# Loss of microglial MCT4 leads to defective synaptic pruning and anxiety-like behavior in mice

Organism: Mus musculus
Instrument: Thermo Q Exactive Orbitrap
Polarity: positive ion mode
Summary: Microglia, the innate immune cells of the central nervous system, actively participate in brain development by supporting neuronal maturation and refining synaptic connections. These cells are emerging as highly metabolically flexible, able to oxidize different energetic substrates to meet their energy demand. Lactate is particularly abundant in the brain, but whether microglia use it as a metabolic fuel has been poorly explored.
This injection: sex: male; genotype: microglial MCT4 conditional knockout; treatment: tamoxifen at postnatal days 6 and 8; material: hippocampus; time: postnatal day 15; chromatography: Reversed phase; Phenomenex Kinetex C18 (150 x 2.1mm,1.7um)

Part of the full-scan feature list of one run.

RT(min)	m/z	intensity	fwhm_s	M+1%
4.30	417.846	4.9e4	7	-
4.30	274.901	3.6e4	3	-
4.30	140.982	3.3e4	3	-
4.31	72.045	3.5e4	4	-
4.31	119.957	3.1e4	6	-
4.31	196.994	4.4e4	3	-
4.31	213.185	3.4e4	10	-
4.32	105.520	2.8e4	2	-
4.32	201.973	4.3e4	4	-
4.33	151.112	2.8e4	2	-
4.33	68.993	3.2e5	3	-
4.33	98.509	1.2e5	5	-
4.33	124.087	4.5e4	9	-
4.33	136.076	3.3e4	8	-
4.33	191.978	3.1e4	3	-
4.34	110.016	2.3e5	10	-
4.34	110.017	1.9e5	8	-
4.34	133.975	1.0e5	9	-
4.34	138.991	6.3e4	5	-
4.34	169.009	3.9e4	5	-
4.34	184.990	3.8e4	2	-
4.34	132.004	3.0e4	7	-
4.35	130.050	3.6e4	6	-
4.37	97.029	3.4e4	3	-
4.37	115.029	3.7e4	2	-
4.38	211.968	4.3e4	4	-
4.38	85.029	3.2e4	3	-
4.38	247.965	2.9e4	2	-
4.38	237.955	2.5e4	3	-
4.38	154.985	1.2e5	3	-
4.38	112.520	7.1e4	3	-
4.38	153.128	4.4e4	9	-
4.38	149.953	3.4e4	23	-
4.38	140.982	2.9e4	2	-
4.39	181.084	3.7e4	8	-
4.39	171.138	3.5e4	2	-
4.39	82.519	3.1e4	3	-
4.40	72.009	4.1e4	2	-
4.40	220.891	4.0e4	8	-
4.40	109.989	3.9e4	3	-
4.40	186.118	3.7e4	2	-
4.40	326.920	3.5e4	5	-
4.40	109.065	3.5e4	6	-
4.40	168.010	4.3e4	5	-
4.40	98.995	3.6e4	4	-
4.40	197.154	3.5e4	6	-
4.40	184.486	3.1e4	5	-
4.41	253.910	4.2e4	10	-
4.41	141.964	3.8e4	8	-
4.41	170.961	3.2e4	3	-
4.41	122.097	3.1e4	6	-
4.42	131.011	2.9e4	4	-
4.42	115.029	5.7e4	3	-
4.42	112.520	5.1e4	7	-
4.42	275.960	3.9e4	3	-
4.42	157.029	3.4e4	7	-
4.42	122.060	2.7e4	3	-
4.43	142.991	3.5e4	5	-
4.43	227.128	3.5e4	12	-
4.44	98.961	3.9e4	9	-
4.44	110.027	3.1e4	3	-
4.44	130.050	3.6e4	21	-
4.44	225.996	3.3e4	5	-
4.44	136.076	3.1e4	9	-
4.44	137.000	3.0e4	5	-
4.44	116.107	2.8e4	5	-
4.45	116.524	2.8e4	2	-
4.46	183.982	5.9e4	6	-
4.46	94.521	3.8e4	7	-
4.46	94.547	3.7e4	3	-
4.46	185.154	3.5e4	3	-
4.46	97.534	3.3e4	2	-
4.46	166.991	2.7e4	2	-
4.46	110.017	9.1e4	8	-
4.46	140.982	3.4e4	4	-
4.46	112.076	2.6e4	3	-
4.47	131.979	3.4e4	4	-
4.47	142.967	2.9e4	3	-
4.49	124.039	6.2e4	20	-
4.49	108.537	3.5e4	4	-
4.49	154.984	8.5e4	5	-
4.49	299.913	4.1e4	7	-
4.49	263.899	2.9e4	3	-
4.50	113.960	1.2e5	8	-
4.50	83.086	3.6e4	3	-
4.50	199.169	3.4e4	13	-
4.50	228.232	3.0e4	2	-
4.50	119.957	2.5e4	3	-
4.50	183.986	9.9e4	14	-
4.50	184.990	3.5e4	5	-
4.50	86.006	3.2e4	6	-
4.50	234.170	2.7e4	5	-
4.51	154.984	9.2e4	9	-
4.51	112.510	3.6e4	6	-
4.51	99.516	3.2e4	2	-
4.51	80.016	2.5e4	3	-
4.51	131.997	2.5e4	2	-
4.51	212.000	2.6e4	4	-
4.52	102.037	8.0e4	4	-
4.52	131.979	4.2e4	3	-
4.52	87.055	2.9e4	8	-
4.52	145.990	2.6e4	6	-
4.53	113.007	4.1e4	7	-
4.53	115.029	3.8e4	10	-
4.53	140.991	2.5e4	2	-
4.53	100.029	3.4e4	4	-
4.53	109.065	3.2e4	13	-
4.53	101.011	2.5e4	2	-
4.54	185.154	2.9e4	3	-
4.54	160.966	2.7e4	7	-
4.55	111.055	3.3e4	17	-
4.55	131.082	4.1e4	12	-
4.55	201.973	4.0e4	27	-
4.55	87.092	3.8e4	9	-
4.55	195.100	2.7e4	4	-
4.55	145.955	2.5e4	2	-
4.56	90.009	1.8e5	3	-
4.56	121.027	3.5e4	2	-
4.56	94.521	3.3e4	4	-
4.56	109.516	3.1e4	8	-
4.56	112.956	2.8e4	4	-
4.56	156.995	2.7e4	4	-
4.56	139.497	2.7e4	2	-
4.57	133.975	9.9e4	10	-
4.57	97.534	4.2e4	8	-
4.57	129.091	3.9e4	29	-
4.57	138.991	3.7e4	8	-
4.57	316.914	3.7e4	9	-
4.57	191.935	3.5e4	10	-
4.57	131.979	3.4e4	4	-
4.57	155.000	3.4e4	8	-
4.57	199.076	3.4e4	6	-
4.57	182.996	3.2e4	10	-
4.57	142.967	3.1e4	4	-
4.57	130.978	3.1e4	5	-
4.57	184.969	3.0e4	5	-
4.57	133.927	2.9e4	5	-
4.57	141.979	2.4e4	2	-
4.57	104.107	8.7e4	3	-
4.58	100.513	3.8e4	9	-
4.58	67.510	3.1e4	15	-
4.58	187.134	3.0e4	3	-
4.58	130.982	2.7e4	6	-
4.58	171.138	2.5e4	5	-
4.58	89.008	3.5e4	2	-
4.59	113.960	1.2e5	9	-
4.59	102.037	5.7e4	6	-
4.59	141.953	5.1e4	19	-
4.59	112.520	5.0e4	7	-
4.59	183.138	4.9e4	33	-
4.59	226.016	3.9e4	3	-
4.59	153.128	3.7e4	21	-
4.59	131.997	2.7e4	3	-
4.59	140.951	2.7e4	4	-
4.60	98.509	9.6e4	5	-
4.60	225.996	3.4e4	8	-
4.60	318.908	3.2e4	4	-
4.60	141.051	3.1e4	15	-
4.60	151.983	3.1e4	5	-
4.60	159.102	3.0e4	5	-
4.60	225.132	2.6e4	6	-
4.61	90.020	3.6e4	6	-
4.61	74.975	3.0e4	4	-
4.61	215.016	2.9e4	2	-
4.62	110.016	8.3e4	4	-
4.62	182.977	7.5e4	4	-
4.62	154.984	8.0e4	6	-
4.62	132.066	3.8e4	19	-
4.62	119.037	3.4e4	7	-
4.63	156.995	3.9e4	3	-
4.63	111.081	3.5e4	40	-
4.63	133.927	3.4e4	5	-
4.63	140.002	3.1e4	9	-
4.63	350.058	2.9e4	7	-
4.63	158.154	2.8e4	4	-
4.63	299.913	2.8e4	8	-
4.63	129.959	2.6e4	4	-
4.63	212.001	2.5e4	3	-
4.63	128.046	2.3e4	3	-
4.64	133.975	8.3e4	3	-
4.64	269.921	3.5e4	2	-
4.64	163.965	3.4e4	13	-
4.64	185.154	3.4e4	5	-
4.64	142.027	3.2e4	3	-
4.64	87.055	2.8e4	4	-
4.64	111.044	2.6e4	2	-
4.64	137.060	2.5e4	5	-
4.64	182.977	7.6e4	5	-
4.64	141.965	5.0e4	6	-
4.64	143.107	4.3e4	35	-
4.64	131.979	3.8e4	3	-
4.64	199.170	3.8e4	8	-
4.64	72.009	3.6e4	10	-
4.64	153.033	3.4e4	2	-
4.64	136.048	3.1e4	2	-
4.64	89.071	3.0e4	3	-
4.64	98.961	3.0e4	3	-
4.64	339.860	3.0e4	4	-
4.64	286.855	3.0e4	2	-
4.64	116.107	2.6e4	6	-
4.65	110.017	9.0e4	5	-
4.65	73.532	3.9e4	5	-
4.65	77.001	3.3e4	3	-
4.65	113.036	3.0e4	11	-
4.65	138.055	3.0e4	7	-
4.65	106.963	2.7e4	6	-
4.65	158.081	2.7e4	4	-
4.66	165.091	2.6e4	4	-
4.67	154.942	4.4e4	23	-
4.67	163.940	3.7e4	26	-
4.67	88.953	3.4e4	9	-
4.67	112.956	2.8e4	6	-
4.67	246.862	2.8e4	2	-
4.68	131.980	4.2e4	2	-
4.68	112.021	3.8e4	13	-
4.68	197.154	3.7e4	7	-
4.68	127.972	3.1e4	6	-
4.68	159.102	3.0e4	6	-
4.68	140.952	2.8e4	2	-
4.68	118.050	2.6e4	3	-
4.69	133.975	7.7e4	6	-
4.69	110.016	7.2e4	4	-
4.69	235.960	3.3e4	3	-
4.69	227.164	3.1e4	2	-
4.69	137.000	2.7e4	4	-
4.69	129.052	2.5e4	4	-
4.69	269.248	3.1e4	3	-
4.69	116.966	2.8e4	8	-
4.69	89.008	2.7e4	7	-
4.69	83.086	2.7e4	4	-
4.70	122.019	4.3e4	39	-
4.70	90.020	3.7e4	2	-
4.70	179.107	2.7e4	3	-
4.70	173.079	3.3e4	6	-
4.70	264.873	2.9e4	5	-
4.70	121.027	2.7e4	5	-
4.70	286.855	2.4e4	2	-
4.71	100.030	5.5e4	4	-
4.71	236.957	3.1e4	3	-
4.71	110.009	3.0e4	7	-
4.71	69.070	2.7e4	4	-
4.71	130.982	2.6e4	3	-
4.72	94.521	2.6e4	2	-
4.72	104.107	1.1e5	2	-
4.72	131.980	3.9e4	2	-
4.72	159.976	3.1e4	12	-
4.73	83.063	5.1e4	3	-
4.73	141.965	4.7e4	9	-
4.73	173.030	2.7e4	7	-
4.73	124.051	2.4e4	3	-
4.74	105.520	4.6e4	20	-
4.74	316.915	3.6e4	5	-
4.74	129.066	2.8e4	11	-
4.74	111.024	5.9e4	11	-
4.74	141.051	3.4e4	4	-
4.75	77.001	3.5e4	12	-
4.76	154.984	1.1e5	18	-
4.76	124.039	7.5e4	9	-
4.76	350.893	4.7e4	2	-
4.76	112.520	4.4e4	12	-
4.76	226.016	3.7e4	15	-
4.76	199.076	3.7e4	18	-
4.76	296.971	3.5e4	7	-
4.76	73.532	3.4e4	1	-
4.76	197.117	3.1e4	4	-
4.76	299.913	3.1e4	3	-
4.76	140.951	2.8e4	3	-
4.76	98.961	2.8e4	4	-
4.76	90.523	1.0e5	15	-
4.76	182.977	1.0e5	9	-
4.76	141.953	6.0e4	6	-
4.76	173.079	3.8e4	8	-
4.76	141.994	3.7e4	12	-
4.76	225.996	3.7e4	9	-
4.76	231.971	3.5e4	17	-
4.76	151.983	3.4e4	6	-
4.76	181.029	3.3e4	3	-
4.76	167.006	3.2e4	11	-
4.76	187.134	3.1e4	2	-
4.76	286.855	3.0e4	5	-
4.76	106.963	2.9e4	4	-
4.76	165.091	2.9e4	5	-
4.76	87.055	2.7e4	3	-
4.77	326.920	4.9e4	4	-
4.77	111.055	3.4e4	6	-
4.77	288.891	3.4e4	4	-
4.77	161.974	3.2e4	7	-
4.77	434.852	3.2e4	6	-
4.77	212.946	2.4e4	3	-
4.77	121.027	3.2e4	4	-
4.77	160.965	2.8e4	3	-
4.78	90.009	1.4e5	4	-
4.78	143.981	3.7e4	13	-
4.78	275.938	2.8e4	4	-
4.79	197.154	3.5e4	6	-
4.79	253.910	3.0e4	4	-
4.80	67.510	3.0e4	3	-
4.80	87.092	4.3e4	13	-
4.80	103.037	4.1e4	7	-
4.80	98.071	3.7e4	4	-
4.80	211.169	3.2e4	7	-
4.80	132.066	3.0e4	4	-
4.81	158.154	3.2e4	6	-
4.81	133.975	9.7e4	10	-
4.81	200.991	2.5e4	2	-
4.82	141.953	5.3e4	9	-
4.82	184.990	4.4e4	23	-
4.82	269.921	3.8e4	13	-
4.82	199.133	3.8e4	29	-
4.82	131.979	3.6e4	4	-
4.82	326.920	3.6e4	2	-
4.82	195.122	3.1e4	3	-
4.82	246.862	2.9e4	3	-
4.82	185.154	2.6e4	2	-
4.82	119.086	2.6e4	6	-
4.82	90.009	1.6e5	6	-
4.82	154.985	8.8e4	9	-
4.82	141.964	3.9e4	6	-
4.82	316.914	2.9e4	3	-
4.82	129.959	2.7e4	2	-
4.82	100.030	2.6e4	4	-
4.83	183.982	4.5e4	15	-
4.83	131.969	4.0e4	9	-
4.83	94.521	2.9e4	7	-
4.83	136.048	2.9e4	3	-
4.83	235.960	2.8e4	6	-
4.84	138.991	3.9e4	9	-
4.84	125.972	3.7e4	11	-
4.84	191.935	2.9e4	5	-
4.85	79.517	2.9e4	2	-
4.86	131.979	3.5e4	3	-
4.86	125.964	3.4e4	10	-
4.86	236.957	3.9e4	6	-
4.86	275.938	3.7e4	3	-
4.86	151.112	2.7e4	12	-
4.86	143.963	2.7e4	6	-
4.86	165.983	2.5e4	2	-
4.87	110.009	3.2e4	5	-
4.87	183.982	3.1e4	2	-
4.88	124.039	6.0e4	10	-
4.88	82.019	4.0e4	3	-
4.88	132.066	3.6e4	1	-
4.88	326.920	3.4e4	5	-
4.88	83.086	3.3e4	5	-
4.88	83.022	3.0e4	2	-
4.88	212.946	3.0e4	5	-
4.88	197.154	2.8e4	4	-
4.88	69.070	2.8e4	8	-
4.88	106.029	2.7e4	3	-
4.88	160.965	2.7e4	4	-
4.89	182.977	9.0e4	9	-
4.89	303.884	3.2e4	4	-
4.89	259.894	3.0e4	2	-
4.89	138.055	2.5e4	6	-
4.90	102.038	5.0e4	2	-
4.90	211.169	2.5e4	4	-
4.91	138.991	4.2e4	4	-
4.91	97.029	3.8e4	11	-
4.91	195.100	3.6e4	9	-
4.91	158.154	2.7e4	3	-
4.91	135.117	2.4e4	3	-
4.91	131.979	4.4e4	4	-
4.91	141.994	4.0e4	6	-
4.91	316.915	3.1e4	3	-
4.91	124.087	3.0e4	5	-
4.91	286.855	2.9e4	4	-
4.91	116.966	2.5e4	2	-
4.92	106.963	3.3e4	3	-
4.92	153.128	3.2e4	7	-
4.92	111.055	3.1e4	6	-
4.92	112.956	3.1e4	3	-
4.92	225.996	2.8e4	2	-
4.92	171.138	2.7e4	3	-
4.92	115.050	2.6e4	6	-
4.92	299.913	2.5e4	3	-
4.92	90.009	1.6e5	2	-
4.92	141.953	5.5e4	5	-
4.92	100.513	3.4e4	2	-
4.92	130.492	3.0e4	7	-
4.92	188.979	2.7e4	3	-
4.92	112.076	2.5e4	2	-
4.93	154.942	3.6e4	9	-
4.93	67.510	2.8e4	6	-
4.93	141.051	2.7e4	3	-
4.93	163.940	2.4e4	4	-
4.95	113.960	1.2e5	1	-
4.95	103.956	3.4e4	1	-
4.96	141.965	4.6e4	9	-
4.96	151.076	3.4e4	10	-
4.96	70.065	3.1e4	3	-
4.96	112.021	2.9e4	4	-
4.96	159.976	3.0e4	3	-
4.98	168.010	3.1e4	4	-
4.98	87.055	2.4e4	3	-
